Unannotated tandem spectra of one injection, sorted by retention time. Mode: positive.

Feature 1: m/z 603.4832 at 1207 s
# strong [40-100%]
603.4863
# weak [0-10%]
96.9178 / 97.0759 / 101.9783 / 163.1233 / 165.0025 / 178.0765 / 181.0097 / 216.1340 / 216.9507 / 218.9517 / 226.9770 / 253.0197 / 255.2666 / 256.2653 / 257.2701 / 275.1858 / 287.1931 / 305.0193 / 320.1659 / 328.9475 / 343.2622 / 431.3288 / 440.4392 / 487.4061 / 543.4539 / 601.4714 / 601.5747

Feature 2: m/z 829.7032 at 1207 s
# strong [40-100%]
829.7047
# medium [10-40%]
431.3297
# weak [0-10%]
216.9509 / 226.9809 / 227.2274 / 228.2296 / 254.2529 / 255.2663 / 256.2745 / 303.1932 / 311.3489 / 352.9404 / 353.9414 / 362.9659 / 377.0236 / 410.3034 / 420.9316 / 422.9494 / 432.3331 / 433.3384 / 481.3123 / 567.3439 / 568.3470 / 583.2842 / 825.6396 / 825.7574 / 827.6101

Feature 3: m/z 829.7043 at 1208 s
# strong [40-100%]
829.7079
# weak [0-10%]
216.9472 / 226.9798 / 227.2300 / 228.2283 / 229.2362 / 255.2635 / 256.2652 / 431.3307 / 432.3324 / 825.7469 / 826.7587 / 827.7242

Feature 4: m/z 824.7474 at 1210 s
# strong [40-100%]
227.2282 / 255.2629
# medium [10-40%]
228.2323 / 256.2660 / 824.7457
# weak [0-10%]
226.9773 / 431.3300

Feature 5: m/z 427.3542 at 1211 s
# strong [40-100%]
427.3565
# weak [0-10%]
110.0851 / 123.0552 / 150.0413 / 154.9119 / 158.9833 / 171.0359 / 173.1498 / 175.0613 / 175.1279 / 185.1406 / 189.1947 / 219.2180 / 220.1709 / 226.9915 / 242.8746 / 251.0623 / 270.2041 / 283.2877 / 298.2020 / 299.2089 / 353.2362 / 382.2871 / 408.9823 / 409.3357 / 425.3721

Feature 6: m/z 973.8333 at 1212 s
# strong [40-100%]
973.8379
# medium [10-40%]
226.9797 / 431.3274
# weak [0-10%]
218.9424 / 227.2295 / 227.9864 / 228.2371 / 251.0661 / 255.2606 / 256.2689 / 257.2686 / 283.2954 / 284.3048 / 294.9771 / 311.3351 / 313.3367 / 362.9699 / 430.9666 / 432.3275 / 488.9438 / 498.9637 / 566.9680 / 567.3242 / 634.9666 / 969.8737 / 970.8657 / 970.9191 / 971.8148

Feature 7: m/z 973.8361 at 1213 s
# strong [40-100%]
973.8361
# medium [10-40%]
226.9777 / 430.9662 / 431.3275
# weak [0-10%]
158.9825 / 200.9797 / 227.2313 / 255.2601 / 256.2716 / 283.3033 / 284.3008 / 311.3325 / 312.3347 / 352.9444 / 362.9696 / 363.9689 / 420.9369 / 431.9690 / 432.3368 / 433.0204 / 433.3320 / 498.9617 / 566.9608 / 567.3170 / 634.9401 / 702.9373 / 969.8920 / 971.8348

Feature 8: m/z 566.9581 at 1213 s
# strong [40-100%]
158.9835 / 226.9788 / 431.3261
# medium [10-40%]
432.3282
# weak [0-10%]
147.0261 / 159.9873 / 227.9838 / 228.9772 / 282.3085 / 310.3467 / 311.3306 / 311.3525 / 362.9582 / 564.4210 / 565.4309

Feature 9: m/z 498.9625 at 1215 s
# strong [40-100%]
158.9839 / 226.9792 / 431.3277
# medium [10-40%]
432.3267 / 497.4088
# weak [0-10%]
157.0101 / 158.8989 / 160.0162 / 162.0691 / 173.0690 / 225.0362 / 227.9794 / 229.0719 / 275.1776 / 316.0446 / 319.1761 / 341.0802 / 352.2242 / 362.9694 / 414.1984 / 433.0573 / 433.3013 / 433.3304 / 441.3867 / 443.3455 / 451.3119 / 453.3137 / 497.2739

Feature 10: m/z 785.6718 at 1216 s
# strong [40-100%]
785.6722
# weak [0-10%]
200.9772 / 226.9798 / 227.2286 / 228.2283 / 251.0539 / 255.2609 / 256.2600 / 311.3337 / 319.0669 / 377.2890 / 783.5822 / 783.6389 / 784.1354

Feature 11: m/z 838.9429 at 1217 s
# strong [40-100%]
226.9796
# medium [10-40%]
158.9826 / 362.9725 / 430.9667
# weak [0-10%]
216.9505 / 227.0161 / 227.9844 / 294.9711 / 301.0105 / 377.2974 / 431.3266 / 498.9608 / 566.9615

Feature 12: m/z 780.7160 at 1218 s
# strong [40-100%]
227.2273 / 255.2633
# medium [10-40%]
228.2314 / 256.2667 / 780.7242
# weak [0-10%]
226.9768 / 257.2716 / 271.2618

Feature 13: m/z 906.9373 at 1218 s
# strong [40-100%]
226.9798 / 362.9697 / 430.9695
# medium [10-40%]
283.2993 / 294.9722 / 498.9684
# weak [0-10%]
158.9826 / 200.9776 / 216.9469 / 227.9784 / 228.9871 / 242.9513 / 284.2977 / 311.3286 / 336.9734 / 363.9831 / 378.2829 / 431.3322 / 432.9813 / 472.9662 / 556.9305 / 566.9615 / 567.3206 / 567.9629 / 634.9705 / 903.7477 / 904.7371 / 904.9708

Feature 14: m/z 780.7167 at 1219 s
# strong [40-100%]
227.2282 / 255.2626
# medium [10-40%]
228.2311 / 256.2657
# weak [0-10%]
226.9798 / 780.7144

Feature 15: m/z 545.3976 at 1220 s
# strong [40-100%]
545.3967
# medium [10-40%]
363.2058
# weak [0-10%]
128.9687 / 139.1358 / 147.0198 / 204.0780 / 213.2151 / 216.9494 / 218.9430 / 222.1401 / 226.9747 / 273.0694 / 275.1510 / 319.1758 / 343.0161 / 345.1896 / 346.1793 / 363.1431 / 364.2041 / 405.4176 / 417.1100 / 418.2424 / 487.3304 / 487.3861 / 488.3840 / 488.4128 / 542.4448 / 543.4489

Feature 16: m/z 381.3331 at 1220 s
# strong [40-100%]
291.2066 / 336.2682 / 381.3323
# medium [10-40%]
234.1404
# weak [0-10%]
112.0856 / 126.1073 / 157.1566 / 167.1142 / 168.1235 / 176.0888 / 178.1077 / 180.1231 / 203.1346 / 206.1434 / 225.1849 / 235.1479 / 236.1572 / 244.1726 / 263.1745 / 263.2111 / 265.1837 / 279.2064 / 292.2090 / 308.2729 / 318.2562 / 322.2536 / 336.1992 / 337.2733

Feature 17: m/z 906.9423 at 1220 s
# strong [40-100%]
226.9799 / 283.2982 / 430.9674
# medium [10-40%]
284.3022 / 294.9748 / 311.3322 / 362.9673 / 498.9665
# weak [0-10%]
158.9860 / 176.0880 / 216.9256 / 216.9523 / 227.2446 / 227.9795 / 251.0599 / 255.2663 / 332.2253 / 430.9157 / 431.2770 / 431.3240 / 433.0183 / 477.0401 / 513.2950 / 566.9507 / 843.6431 / 903.6210 / 903.7905 / 904.7569

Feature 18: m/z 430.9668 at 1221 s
# strong [40-100%]
158.9835 / 226.9794
# weak [0-10%]
115.0876 / 137.0889 / 169.1374 / 189.0435 / 193.1587 / 194.1754 / 221.1872 / 227.9802 / 231.0472 / 240.1852 / 244.1230 / 286.2215 / 310.1912 / 312.3236 / 321.1913 / 328.2337 / 341.3083 / 365.2943 / 428.3259 / 429.2596 / 429.3050 / 429.3728

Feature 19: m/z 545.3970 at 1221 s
# strong [40-100%]
545.3967
# medium [10-40%]
487.3869
# weak [0-10%]
123.0557 / 135.0226 / 140.0834 / 147.0208 / 158.9802 / 191.0892 / 206.9248 / 216.9519 / 219.0496 / 226.9817 / 239.0143 / 247.0910 / 267.0427 / 303.0989 / 319.1780 / 331.2267 / 345.1921 / 363.2083 / 364.2159 / 365.2126 / 434.8320 / 488.2620 / 488.3989 / 542.4420 / 543.3698 / 543.4632

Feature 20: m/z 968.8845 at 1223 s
# strong [40-100%]
227.2290 / 311.3320
# medium [10-40%]
226.9793 / 228.2344 / 255.2648 / 283.2965 / 312.3356 / 968.8799
# weak [0-10%]
95.1032 / 227.1457 / 256.2662 / 257.2641 / 283.0085 / 284.3006 / 284.9614 / 285.1451 / 294.9767 / 310.3168 / 312.0949 / 313.3463 / 328.3219 / 352.9491 / 362.9673 / 419.0493 / 420.9482 / 490.9321 / 965.8021 / 966.8374

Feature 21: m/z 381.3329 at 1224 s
# strong [40-100%]
336.2714 / 381.3328
# medium [10-40%]
126.1055 / 180.1242 / 234.1415 / 279.2067 / 291.2067 / 337.2693
# weak [0-10%]
107.0988 / 112.0887 / 176.0882 / 178.1043 / 178.1431 / 206.1428 / 207.1438 / 208.1204 / 225.1873 / 235.1445 / 236.1568 / 263.1643 / 263.2074 / 292.2111 / 293.2183 / 294.2289 / 308.2658 / 320.2319 / 322.2535 / 323.2534

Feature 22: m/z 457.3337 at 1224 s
# strong [40-100%]
457.3344
# medium [10-40%]
275.1448
# weak [0-10%]
101.0846 / 109.1194 / 111.0419 / 131.0254 / 140.0877 / 141.1033 / 151.0465 / 165.0136 / 166.0183 / 199.0537 / 201.0356 / 229.2486 / 251.0445 / 255.1808 / 274.3135 / 276.1547 / 312.2270 / 331.2216 / 335.1863 / 337.2458 / 397.2735 / 397.3092 / 399.3308 / 400.3264 / 445.3142 / 455.3825

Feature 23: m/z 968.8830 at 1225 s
# strong [40-100%]
227.2287 / 311.3324
# medium [10-40%]
158.9860 / 228.2343 / 255.2634 / 283.2970 / 312.3372 / 968.8786
# weak [0-10%]
109.1176 / 132.9992 / 140.0860 / 216.9546 / 256.2598 / 267.3022 / 271.2613 / 283.0094 / 284.2927 / 297.2764 / 331.2293 / 343.0193 / 352.9363 / 362.9610 / 430.9654 / 431.3242 / 495.2702 / 799.1881 / 965.8054 / 965.8688

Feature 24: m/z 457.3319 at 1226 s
# strong [40-100%]
457.3335
# medium [10-40%]
275.1431
# weak [0-10%]
123.0566 / 131.0244 / 133.0063 / 141.0880 / 147.0210 / 205.0104 / 237.1470 / 251.0657 / 252.9498 / 257.1231 / 271.0514 / 276.1460 / 276.2336 / 312.2163 / 313.1559 / 319.1345 / 323.1727 / 331.2250 / 356.2179 / 373.1772 / 396.2910 / 399.3207 / 400.3434 / 439.3998 / 454.3698 / 455.3870

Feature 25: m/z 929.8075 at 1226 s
# strong [40-100%]
929.8073
# medium [10-40%]
255.2639 / 283.2993
# weak [0-10%]
121.1112 / 140.0874 / 163.0055 / 216.9531 / 233.1989 / 256.2724 / 257.2592 / 258.9677 / 284.0305 / 284.2973 / 307.1339 / 311.3342 / 363.9794 / 385.1555 / 403.2544 / 408.1527 / 467.1770 / 485.2805 / 598.3486 / 609.3457 / 624.8430 / 809.1135 / 811.2332 / 925.8388 / 926.4339

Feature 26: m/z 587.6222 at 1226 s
# strong [40-100%]
585.4691 / 587.6216
# medium [10-40%]
319.1774
# weak [0-10%]
132.0838 / 140.0827 / 158.9832 / 172.0582 / 177.0932 / 189.0720 / 189.1105 / 200.9777 / 251.0680 / 253.0663 / 273.1888 / 273.2250 / 290.9811 / 313.1435 / 320.1664 / 326.9360 / 344.9740 / 377.0851 / 397.2558 / 423.2511 / 529.4666 / 546.1035 / 584.3346 / 584.9465 / 585.9904

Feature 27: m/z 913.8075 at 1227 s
# strong [40-100%]
171.1574 / 311.3334 / 913.8076
# medium [10-40%]
140.0877 / 283.2968 / 284.2996 / 312.3398
# weak [0-10%]
165.1110 / 172.1595 / 200.9737 / 216.9487 / 221.0695 / 226.9836 / 227.2274 / 255.2569 / 276.1148 / 290.1778 / 293.0244 / 319.2202 / 362.9852 / 390.9487 / 405.9263 / 450.8358 / 464.9131 / 537.2330 / 553.4869 / 909.6940 / 911.6074

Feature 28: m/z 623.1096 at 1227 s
# strong [40-100%]
540.0755 / 623.1111
# medium [10-40%]
331.9934 / 394.0206 / 414.0274 / 416.0266 / 456.0477 / 476.0533 / 478.0500 / 541.0776 / 558.0856
# weak [0-10%]
126.0084 / 168.0197 / 205.0010 / 248.0267 / 269.9682 / 285.1458 / 287.9833 / 289.9799 / 290.9664 / 311.3333 / 330.0019 / 333.9848 / 353.0002 / 392.0237 / 416.9996 / 458.0436 / 559.0938

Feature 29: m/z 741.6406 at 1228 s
# strong [40-100%]
741.6416
# weak [0-10%]
103.1374 / 140.0841 / 148.0198 / 200.9700 / 215.1873 / 228.2093 / 228.2320 / 229.0771 / 232.1277 / 242.9377 / 255.2615 / 258.1729 / 299.0928 / 304.8673 / 394.3912 / 403.0318 / 414.9168 / 416.0779 / 422.2832 / 477.0708 / 488.0851 / 489.3728 / 558.0735 / 585.0160 / 594.6948 / 697.0757 / 710.9445

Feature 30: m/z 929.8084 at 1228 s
# strong [40-100%]
929.7987
# medium [10-40%]
284.2968
# weak [0-10%]
158.9849 / 179.0820 / 218.0728 / 223.0718 / 227.2317 / 237.1065 / 255.2665 / 256.2664 / 257.2812 / 271.0983 / 283.0525 / 312.3537 / 324.2817 / 327.7059 / 387.0849 / 414.1184 / 432.9610 / 435.2530 / 480.0372 / 554.0781 / 662.9895 / 666.0319 / 723.4064 / 896.5971 / 905.1272 / 926.8177

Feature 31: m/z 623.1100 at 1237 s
# strong [40-100%]
540.0786 / 623.1157
# medium [10-40%]
331.9948 / 394.0185 / 414.0286 / 456.0457 / 476.0526 / 478.0512 / 541.0816 / 558.0899
# weak [0-10%]
126.0081 / 245.9630 / 287.9823 / 289.9804 / 290.9646 / 291.9750 / 309.9870 / 329.9969 / 352.0015 / 353.9966 / 374.0047 / 392.0258 / 396.0159 / 416.0258 / 417.0161 / 458.0396 / 559.0960

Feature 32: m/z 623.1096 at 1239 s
# strong [40-100%]
478.0491 / 540.0736 / 623.1093
# medium [10-40%]
331.9954 / 352.0025 / 394.0202 / 414.0289 / 416.0268 / 456.0435 / 476.0522 / 541.0739 / 558.0863
# weak [0-10%]
269.9711 / 287.9831 / 289.9792 / 290.9653 / 291.9756 / 311.9837 / 329.9952 / 333.9921 / 352.9855 / 354.0011 / 372.0189 / 374.0101 / 396.0139 / 458.0376 / 494.0604 / 559.0917

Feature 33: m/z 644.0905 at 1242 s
# strong [40-100%]
644.0898
# weak [0-10%]
141.0758 / 274.8922 / 285.1005 / 310.8678 / 354.9536 / 365.1871 / 383.8163 / 430.8839 / 449.2790 / 461.7369 / 462.3638 / 463.1485 / 465.1227 / 473.0703 / 474.3254 / 485.8134 / 486.9996 / 488.8534 / 494.6637 / 515.8539 / 545.9290 / 548.8009 / 576.0648 / 586.1250 / 596.2966 / 602.0920 / 609.2928

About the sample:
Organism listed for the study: Colostethus panamansis
Instrument: maXis
Medium: R2A broth
Extract: ethyl acetate
Setting: ventral skin
Dataset: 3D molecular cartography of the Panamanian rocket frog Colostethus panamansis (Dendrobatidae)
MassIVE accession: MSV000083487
